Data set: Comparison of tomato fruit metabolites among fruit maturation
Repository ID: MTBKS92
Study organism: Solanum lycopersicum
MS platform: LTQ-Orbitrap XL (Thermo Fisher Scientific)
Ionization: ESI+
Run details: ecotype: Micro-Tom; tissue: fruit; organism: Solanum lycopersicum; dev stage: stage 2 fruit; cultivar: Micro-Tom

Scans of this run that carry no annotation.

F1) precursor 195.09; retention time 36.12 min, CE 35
{"moz": [194.63],
 "ab": [100]}

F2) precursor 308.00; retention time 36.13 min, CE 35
{"moz": [279.83,280.74,292.02],
 "ab": [26,100,26]}

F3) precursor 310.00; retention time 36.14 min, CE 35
{"moz": [155.87,157.05,183.78,251.89,263.72,272.86,291.76,292.90,294.10],
 "ab": [6,3,10,4,11,7,100,28,9]}

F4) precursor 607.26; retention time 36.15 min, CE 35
{"moz": [606.91],
 "ab": [100]}

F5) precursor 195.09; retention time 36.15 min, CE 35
{"moz": [194.62,195.57],
 "ab": [100,10]}

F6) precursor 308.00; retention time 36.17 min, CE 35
{"moz": [265.29,266.72,272.20,281.91],
 "ab": [100,39,92,54]}

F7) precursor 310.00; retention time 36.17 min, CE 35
{"moz": [133.83,178.91,252.04,261.03,263.76,267.89,273.76,282.77,283.82,291.79,292.69,301.94],
 "ab": [30,7,100,17,46,32,10,11,27,62,69,17]}

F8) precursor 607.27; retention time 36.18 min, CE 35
{"moz": [606.87],
 "ab": [100]}

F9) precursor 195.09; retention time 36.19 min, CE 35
{"moz": [176.84],
 "ab": [100]}

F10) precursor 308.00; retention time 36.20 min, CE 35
{"moz": [231.82,279.75,289.91],
 "ab": [7,38,100]}

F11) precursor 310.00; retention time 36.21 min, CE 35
{"moz": [162.92,231.98,263.79,281.85,286.11,289.35,290.78,291.86,292.86,294.99],
 "ab": [13,8,9,7,5,14,7,100,39,11]}

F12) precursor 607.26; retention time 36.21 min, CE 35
{"moz": [606.91],
 "ab": [100]}

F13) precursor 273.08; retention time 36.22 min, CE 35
{"moz": [203.80,236.75,264.75],
 "ab": [38,100,62]}

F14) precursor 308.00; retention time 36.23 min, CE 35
{"moz": [161.89,214.80,272.73,290.80,295.73],
 "ab": [30,100,57,89,38]}

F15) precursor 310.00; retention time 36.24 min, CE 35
{"moz": [263.82,289.34,292.71],
 "ab": [58,12,100]}

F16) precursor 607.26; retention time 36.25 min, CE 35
{"moz": [606.89],
 "ab": [100]}

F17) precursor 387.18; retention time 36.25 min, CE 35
{"moz": [280.71,368.75,387.30],
 "ab": [100,88,17]}

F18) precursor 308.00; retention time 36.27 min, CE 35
{"moz": [247.76,259.04,263.03,266.74,272.31,281.73,289.79,290.82,298.69],
 "ab": [33,5,7,12,12,16,45,100,37]}

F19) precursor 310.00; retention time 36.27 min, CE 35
{"moz": [194.79,263.26,282.90,286.14,288.95,291.68,293.21],
 "ab": [9,9,7,5,15,100,11]}

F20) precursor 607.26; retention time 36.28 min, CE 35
{"moz": [606.90],
 "ab": [100]}

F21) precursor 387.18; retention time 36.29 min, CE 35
{"moz": [262.72,280.57,368.70],
 "ab": [26,100,98]}

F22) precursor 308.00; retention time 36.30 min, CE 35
{"moz": [230.28,249.22,261.92,271.84,279.82,281.89,290.73],
 "ab": [17,7,6,8,43,13,100]}

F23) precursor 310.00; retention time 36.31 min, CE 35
{"moz": [196.01,261.30,263.81,268.75,282.11,291.80,308.06],
 "ab": [4,4,10,32,15,100,9]}

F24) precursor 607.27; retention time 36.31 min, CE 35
{"moz": [606.89],
 "ab": [100]}

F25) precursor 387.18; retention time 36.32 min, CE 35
{"moz": [280.76,368.70,387.52],
 "ab": [100,79,41]}

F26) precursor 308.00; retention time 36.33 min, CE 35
{"moz": [149.81,244.73,249.92,280.87,287.06,289.87,290.77],
 "ab": [12,6,11,13,27,100,16]}

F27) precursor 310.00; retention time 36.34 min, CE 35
{"moz": [232.20,248.05,249.83,263.86,288.10,291.72,295.27],
 "ab": [9,4,6,22,14,100,22]}

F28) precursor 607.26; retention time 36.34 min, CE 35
{"moz": [606.86],
 "ab": [100]}

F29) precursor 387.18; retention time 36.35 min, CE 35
{"moz": [202.90,280.63,308.67,350.79,368.75,369.86],
 "ab": [5,100,3,4,82,12]}

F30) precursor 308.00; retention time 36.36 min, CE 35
{"moz": [244.08,289.76,290.68,305.21],
 "ab": [5,100,51,6]}

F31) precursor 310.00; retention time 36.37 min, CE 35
{"moz": [251.92,263.76,274.75,282.73,285.87,291.80,293.10,307.92],
 "ab": [15,4,12,4,3,100,11,7]}

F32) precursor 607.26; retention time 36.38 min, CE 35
{"moz": [606.86],
 "ab": [100]}

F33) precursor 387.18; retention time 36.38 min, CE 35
{"moz": [280.71,368.65],
 "ab": [86,100]}

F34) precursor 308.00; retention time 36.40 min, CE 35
{"moz": [215.85,266.80,279.80,280.72,289.92],
 "ab": [5,19,32,5,100]}

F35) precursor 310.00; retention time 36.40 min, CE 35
{"moz": [227.82,249.75,264.77,267.78,273.84,291.79],
 "ab": [17,10,41,100,4,11]}

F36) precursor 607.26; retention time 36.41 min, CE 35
{"moz": [606.87],
 "ab": [100]}

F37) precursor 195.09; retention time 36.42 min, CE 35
{"moz": [134.86],
 "ab": [100]}

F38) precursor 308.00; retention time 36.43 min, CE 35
{"moz": [227.89,236.83,238.74,261.96,287.02,289.73],
 "ab": [5,7,7,7,8,100]}

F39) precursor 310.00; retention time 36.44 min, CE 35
{"moz": [191.82,251.92,274.84,282.83,291.31,306.87],
 "ab": [19,28,39,19,100,32]}

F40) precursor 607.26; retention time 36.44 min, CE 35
{"moz": [606.90],
 "ab": [100]}

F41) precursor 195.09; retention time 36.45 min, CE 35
{"moz": [194.60],
 "ab": [100]}

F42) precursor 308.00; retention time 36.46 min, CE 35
{"moz": [168.86,236.75,248.80,266.73,272.14,287.69,288.97,289.81,290.86,299.11],
 "ab": [10,14,10,10,64,5,36,44,100,46]}

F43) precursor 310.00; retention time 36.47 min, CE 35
{"moz": [249.86,291.74],
 "ab": [21,100]}

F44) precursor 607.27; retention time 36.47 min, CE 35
{"moz": [606.87],
 "ab": [100]}

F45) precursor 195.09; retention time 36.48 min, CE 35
{"moz": [194.59],
 "ab": [100]}

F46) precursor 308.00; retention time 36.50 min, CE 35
{"moz": [167.90,182.79,249.09,272.32,273.01,279.81,289.73,298.93],
 "ab": [6,4,12,9,6,23,100,12]}

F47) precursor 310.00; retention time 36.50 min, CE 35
{"moz": [122.84,179.95,195.83,214.23,252.05,263.72,268.86,289.14,291.95,292.81],
 "ab": [4,11,8,7,6,20,21,8,100,34]}

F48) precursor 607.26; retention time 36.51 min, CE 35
{"moz": [606.87],
 "ab": [100]}

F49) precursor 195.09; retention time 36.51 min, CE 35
{"moz": [194.65],
 "ab": [100]}

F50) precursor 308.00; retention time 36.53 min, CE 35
{"moz": [226.86,239.88,256.30,265.72,266.79,272.12,273.03,278.69,279.86,289.75],
 "ab": [9,11,14,21,31,15,8,10,11,100]}

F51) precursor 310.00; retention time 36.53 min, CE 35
{"moz": [93.91,227.94,263.72,264.86,268.31,280.27,289.75,300.89],
 "ab": [12,13,53,68,86,54,100,69]}

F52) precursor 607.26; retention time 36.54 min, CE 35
{"moz": [606.88],
 "ab": [100]}

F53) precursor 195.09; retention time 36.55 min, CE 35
{"moz": [194.61],
 "ab": [100]}

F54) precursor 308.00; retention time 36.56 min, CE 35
{"moz": [247.78,272.31,279.79,305.06],
 "ab": [16,33,100,48]}

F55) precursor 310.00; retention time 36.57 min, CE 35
{"moz": [205.89,250.95,274.87,281.82,289.19,291.71,292.70],
 "ab": [4,8,4,12,22,100,32]}

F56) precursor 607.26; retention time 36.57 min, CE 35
{"moz": [606.87],
 "ab": [100]}

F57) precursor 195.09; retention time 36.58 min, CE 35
{"moz": [194.60],
 "ab": [100]}

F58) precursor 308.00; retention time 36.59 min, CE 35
{"moz": [183.88,244.86,272.76,279.88,280.75,288.16,289.83,290.88],
 "ab": [9,19,47,11,14,6,100,62]}

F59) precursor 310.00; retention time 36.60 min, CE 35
{"moz": [183.90,205.88,268.78,283.93,290.76,299.90],
 "ab": [32,23,100,75,56,32]}

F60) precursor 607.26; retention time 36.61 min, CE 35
{"moz": [606.89],
 "ab": [100]}

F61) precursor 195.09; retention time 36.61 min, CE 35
{"moz": [185.96],
 "ab": [100]}

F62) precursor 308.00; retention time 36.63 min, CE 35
{"moz": [154.97,234.81,263.06,265.84,272.74,275.87,290.72],
 "ab": [11,28,49,61,23,38,100]}

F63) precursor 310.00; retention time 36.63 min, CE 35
{"moz": [138.82,147.83,192.01,203.86,233.85,245.17,249.76,251.86,281.77,290.00,292.85,300.15,300.76],
 "ab": [19,17,16,20,14,8,33,14,17,27,100,20,44]}

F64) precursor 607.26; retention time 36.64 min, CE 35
{"moz": [606.89],
 "ab": [100]}

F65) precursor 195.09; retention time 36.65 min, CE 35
{"moz": [194.62],
 "ab": [100]}

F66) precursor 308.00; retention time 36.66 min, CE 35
{"moz": [235.79,254.96,257.80,265.74,287.07,287.86,290.69],
 "ab": [56,27,21,28,32,9,100]}

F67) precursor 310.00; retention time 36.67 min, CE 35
{"moz": [171.81,263.77,283.69,284.72,286.07,290.90,291.75,292.82],
 "ab": [12,87,9,10,10,6,100,56]}

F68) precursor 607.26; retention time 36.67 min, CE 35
{"moz": [606.91],
 "ab": [100]}

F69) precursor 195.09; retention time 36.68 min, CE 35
{"moz": [194.60],
 "ab": [100]}

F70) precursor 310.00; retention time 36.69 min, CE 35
{"moz": [190.06,251.92,281.26,291.73,301.23,307.89],
 "ab": [6,7,16,100,12,3]}

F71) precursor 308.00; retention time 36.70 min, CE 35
{"moz": [272.78,279.90,289.80,290.92],
 "ab": [55,62,100,72]}

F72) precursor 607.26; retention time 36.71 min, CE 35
{"moz": [606.91],
 "ab": [100]}

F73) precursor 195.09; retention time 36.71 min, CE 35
{"moz": [194.59],
 "ab": [100]}

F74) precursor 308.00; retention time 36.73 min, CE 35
{"moz": [196.85,226.87,254.72,289.82],
 "ab": [18,9,12,100]}

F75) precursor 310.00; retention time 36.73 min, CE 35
{"moz": [249.83,251.77,263.83,267.91,281.69,289.96,291.27,292.21,292.94],
 "ab": [28,22,16,71,21,36,100,85,33]}

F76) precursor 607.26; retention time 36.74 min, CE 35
{"moz": [606.87],
 "ab": [100]}

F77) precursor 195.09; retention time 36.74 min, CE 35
{"moz": [194.59],
 "ab": [100]}

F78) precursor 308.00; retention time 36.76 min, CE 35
{"moz": [203.25,247.01,248.83,262.80,272.31,273.01,288.91,289.90,290.90,292.71,293.86,298.77],
 "ab": [12,10,15,4,9,21,5,100,28,6,22,13]}

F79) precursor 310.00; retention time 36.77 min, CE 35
{"moz": [198.04,249.85,251.87,263.73,267.74,281.79,282.86,291.83,292.81,301.00],
 "ab": [8,5,11,25,12,19,8,100,21,12]}

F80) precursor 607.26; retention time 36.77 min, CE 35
{"moz": [606.89],
 "ab": [100]}

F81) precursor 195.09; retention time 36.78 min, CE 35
{"moz": [194.61],
 "ab": [100]}

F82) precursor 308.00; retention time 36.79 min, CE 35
{"moz": [214.17,235.74,250.04,266.89,289.69,290.75,298.93],
 "ab": [10,4,20,8,100,92,11]}

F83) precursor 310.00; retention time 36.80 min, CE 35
{"moz": [225.01,250.98,263.86,268.07,281.86,291.73,292.80,307.95],
 "ab": [9,5,5,32,33,100,68,7]}

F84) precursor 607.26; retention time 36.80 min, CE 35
{"moz": [606.87],
 "ab": [100]}

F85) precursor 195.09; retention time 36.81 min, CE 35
{"moz": [194.58],
 "ab": [100]}

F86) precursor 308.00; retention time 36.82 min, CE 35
{"moz": [194.94,226.92,265.70,281.24,290.83,299.75,306.09],
 "ab": [70,14,100,22,66,74,35]}

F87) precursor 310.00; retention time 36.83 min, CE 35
{"moz": [195.90,250.78,263.83,274.86,279.90,288.79,291.69,292.95,298.05],
 "ab": [15,10,83,22,4,35,100,75,21]}

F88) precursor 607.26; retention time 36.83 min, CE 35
{"moz": [606.88],
 "ab": [100]}

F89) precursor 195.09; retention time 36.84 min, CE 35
{"moz": [176.82,186.14],
 "ab": [100,42]}

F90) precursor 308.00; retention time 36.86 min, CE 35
{"moz": [247.84,248.80,249.76,266.78,290.78,295.90],
 "ab": [41,33,14,47,100,29]}

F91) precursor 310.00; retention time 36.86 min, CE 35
{"moz": [108.92,109.87,184.01,193.07,203.03,267.33,267.96,268.78,274.75,281.79,291.93,292.75],
 "ab": [4,17,6,6,5,26,21,22,8,5,100,41]}
